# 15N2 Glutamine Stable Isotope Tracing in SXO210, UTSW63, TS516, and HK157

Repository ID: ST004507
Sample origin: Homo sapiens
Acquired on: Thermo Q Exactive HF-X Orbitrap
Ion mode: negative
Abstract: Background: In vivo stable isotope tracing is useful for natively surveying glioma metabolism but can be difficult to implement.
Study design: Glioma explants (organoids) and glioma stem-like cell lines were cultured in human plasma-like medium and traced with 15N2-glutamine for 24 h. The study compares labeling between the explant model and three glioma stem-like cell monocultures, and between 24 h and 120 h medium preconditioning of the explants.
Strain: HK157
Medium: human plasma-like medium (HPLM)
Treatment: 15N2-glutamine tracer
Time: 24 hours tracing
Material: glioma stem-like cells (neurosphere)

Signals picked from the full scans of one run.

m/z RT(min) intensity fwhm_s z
371.880 13.83 5.2e4 104 -
196.970 13.85 1.1e5 134 -
490.840 13.85 7.4e4 97 -
224.844 13.85 5.6e4 16 -
194.910 13.85 4.3e4 9 -
95.025 13.85 4.3e4 69 -
312.911 13.85 4.0e4 49 -
434.928 13.89 7.6e4 60 -
384.828 13.89 5.7e4 29 -
305.023 13.89 4.1e4 62 -
128.010 13.91 1.2e5 52 -
293.175 13.91 8.5e4 102 1
120.972 13.91 6.8e4 65 -
178.972 13.91 4.7e4 48 -
156.991 13.93 6.7e5 7 -
201.025 13.93 1.1e5 171 -
251.947 13.93 6.9e4 88 -
572.843 13.97 9.5e4 102 -
408.899 13.99 1.8e5 127 -
556.869 13.99 8.1e4 74 -
263.035 13.99 6.8e4 70 -
412.863 13.99 5.5e4 95 -
327.181 13.99 5.2e4 132 -
119.011 13.99 4.9e4 42 -
172.970 14.01 3.4e5 145 -
217.029 14.01 2.2e5 39 -
329.924 14.01 2.0e5 138 -
168.949 14.01 8.8e4 25 -
140.986 14.01 4.6e4 19 -
232.937 14.03 1.3e5 143 -
438.899 14.03 7.2e4 50 -
224.842 14.03 5.8e4 14 -
141.048 14.03 4.7e4 81 -
214.926 14.05 4.4e4 54 -
75.009 14.07 1.7e5 38 -
550.861 14.07 5.1e4 147 -
168.986 14.09 1.3e5 9 -
194.910 14.09 4.4e4 19 -
156.991 14.10 7.0e5 15 -
140.986 14.10 5.2e4 50 -
370.881 14.12 2.3e5 168 -
396.889 14.12 6.0e4 101 -
384.832 14.12 5.7e4 14 -
408.906 14.12 5.0e4 27 -
494.866 14.12 5.0e4 48 -
164.011 14.14 7.0e4 5 -
588.817 14.14 4.3e4 148 -
410.928 14.16 7.0e4 92 -
85.029 14.18 6.2e4 49 -
252.944 14.18 4.1e4 91 -
384.959 14.20 7.6e4 18 -
448.871 14.20 5.4e4 55 -
454.873 14.20 5.3e4 74 -
299.002 14.22 6.6e4 120 -
224.844 14.22 5.2e4 9 -
119.059 14.22 5.0e4 59 -
124.040 14.24 7.6e4 104 -
334.969 14.24 4.3e4 46 -
101.024 14.26 2.4e5 19 -
292.958 14.26 2.2e5 126 -
101.062 14.28 8.1e4 19 -
238.993 14.28 5.3e4 98 -
390.888 14.28 4.1e4 43 -
156.991 14.30 6.3e5 7 -
94.993 14.30 5.1e5 104 -
274.947 14.30 6.3e4 91 -
214.981 14.32 4.2e5 138 -
180.017 14.32 9.4e4 113 -
122.024 14.32 8.1e4 179 -
256.991 14.34 3.6e5 130 -
370.935 14.34 7.2e4 74 -
294.993 14.34 4.7e4 58 -
196.903 14.34 4.4e4 11 -
250.947 14.40 5.5e5 149 -
154.960 14.40 2.0e5 151 -
99.006 14.42 4.7e5 17 -
155.004 14.42 7.1e4 19 -
222.028 14.44 9.1e4 120 -
430.860 14.44 6.7e4 68 -
332.951 14.44 4.9e4 91 -
87.009 14.46 2.0e5 121 -
209.934 14.46 5.1e4 119 -
526.848 14.48 5.4e4 78 -
151.061 14.50 8.9e4 247 -
168.983 14.62 1.9e5 6 -
76.988 14.64 1.7e5 5 -
385.112 14.66 6.7e5 7 -
384.956 14.66 5.0e5 7 -
384.835 14.66 3.7e5 18 -
169.000 14.66 1.8e5 5 -
168.973 14.70 5.6e4 9 -
385.015 14.72 1.3e5 11 -
224.028 14.74 4.4e5 9 -
168.977 14.74 2.8e5 10 -
234.985 14.74 1.2e5 4 -
235.047 14.74 1.2e5 11 -
165.058 14.74 5.3e4 6 -
221.049 14.74 4.8e4 12 -
386.977 14.76 4.0e5 9 -
240.059 14.76 3.6e5 9 -
384.928 14.76 2.2e5 8 -
96.245 14.76 2.1e5 9 -
237.080 14.76 1.6e5 12 -
402.084 14.76 1.1e5 9 -
94.993 14.76 6.5e4 10 -
116.997 14.76 6.1e4 8 -
172.958 14.76 5.3e4 8 -
168.415 14.76 5.2e4 7 -
300.890 14.76 5.2e4 12 -
164.065 14.76 4.6e4 8 -
165.986 14.78 8.1e5 9 -
101.061 14.78 6.8e5 9 -
196.059 14.78 4.8e5 9 -
384.990 14.78 4.1e5 6 -
196.984 14.78 4.0e5 9 -
76.988 14.78 3.0e5 5 -
165.041 14.78 2.8e5 11 -
385.011 14.78 2.5e5 7 1
225.025 14.78 2.5e5 11 -
246.981 14.78 2.0e5 7 -
91.022 14.78 1.9e5 7 -
313.078 14.78 1.8e5 8 -
73.029 14.78 1.6e5 6 -
80.917 14.78 1.3e5 5 -
270.078 14.78 1.2e5 8 -
297.047 14.78 1.1e5 8 -
98.025 14.78 1.1e5 8 -
75.962 14.78 7.7e4 7 -
84.009 14.78 7.6e4 9 -
78.919 14.78 7.3e4 13 -
73.017 14.78 7.0e4 18 -
242.056 14.78 6.8e4 6 -
197.059 14.78 5.9e4 7 -
383.935 14.78 5.8e4 7 -
346.974 14.78 5.1e4 39 -
77.645 14.78 4.1e4 11 -
362.969 14.80 1.1e5 9 -
224.031 14.80 1.0e5 12 -
385.031 14.80 7.2e4 16 -
223.022 14.80 7.0e4 8 -
224.845 14.82 1.2e5 16 -
224.842 14.84 1.6e5 24 -
385.115 14.96 6.2e5 6 -
169.002 14.96 2.4e5 7 -
168.976 14.98 2.4e5 5 -
384.935 14.98 1.0e5 9 -
149.009 14.98 6.6e4 16 -
169.001 15.02 2.8e5 14 -
92.011 15.02 1.6e5 18 -
78.919 15.02 7.4e4 13 -
334.974 15.04 9.8e4 12 -
101.061 15.06 8.2e5 15 -
87.045 15.06 3.4e5 20 -
225.025 15.06 2.7e5 11 -
384.994 15.06 1.8e5 18 -
385.002 15.06 1.4e5 7 -
75.009 15.06 7.0e4 14 -
246.981 15.08 1.5e5 14 -
297.047 15.08 6.8e4 16 -
300.892 15.08 4.9e4 26 -
239.064 15.08 4.4e4 9 -
234.986 15.12 9.4e4 12 -
235.048 15.12 8.0e4 15 -
384.833 15.14 7.4e5 10 1
234.914 15.14 7.0e4 15 -
300.890 15.16 4.8e4 9 -
385.016 15.23 1.3e5 17 -
168.949 15.25 6.8e5 7 -
169.002 15.25 1.6e5 9 -
385.008 15.29 1.1e5 6 -
87.045 15.31 3.9e5 8 -
73.029 15.35 5.5e5 15 -
156.001 15.35 4.8e4 10 -
169.000 15.39 2.6e5 8 -
92.011 15.41 1.4e5 10 -
134.973 15.41 7.2e4 15 -
225.007 15.41 4.3e4 11 -
165.986 15.43 4.8e5 6 -
96.244 15.43 3.7e5 13 -
224.028 15.43 2.8e5 5 -
95.980 15.43 2.7e5 10 -
165.040 15.43 2.7e5 10 -
196.984 15.43 2.6e5 6 -
224.842 15.43 2.2e5 11 -
91.022 15.43 2.0e5 9 -
240.059 15.43 1.9e5 6 -
246.981 15.43 1.5e5 10 -
263.035 15.43 1.5e5 10 -
225.025 15.43 1.3e5 6 -
196.059 15.43 1.3e5 6 -
241.056 15.43 1.3e5 5 -
99.006 15.43 1.1e5 13 -
94.964 15.43 1.1e5 11 -
235.049 15.43 1.1e5 8 -
237.080 15.43 9.9e4 8 -
241.039 15.43 9.8e4 11 -
105.046 15.43 7.9e4 8 -
149.009 15.43 7.3e4 9 -
313.078 15.43 7.1e4 9 -
382.999 15.43 6.7e4 9 -
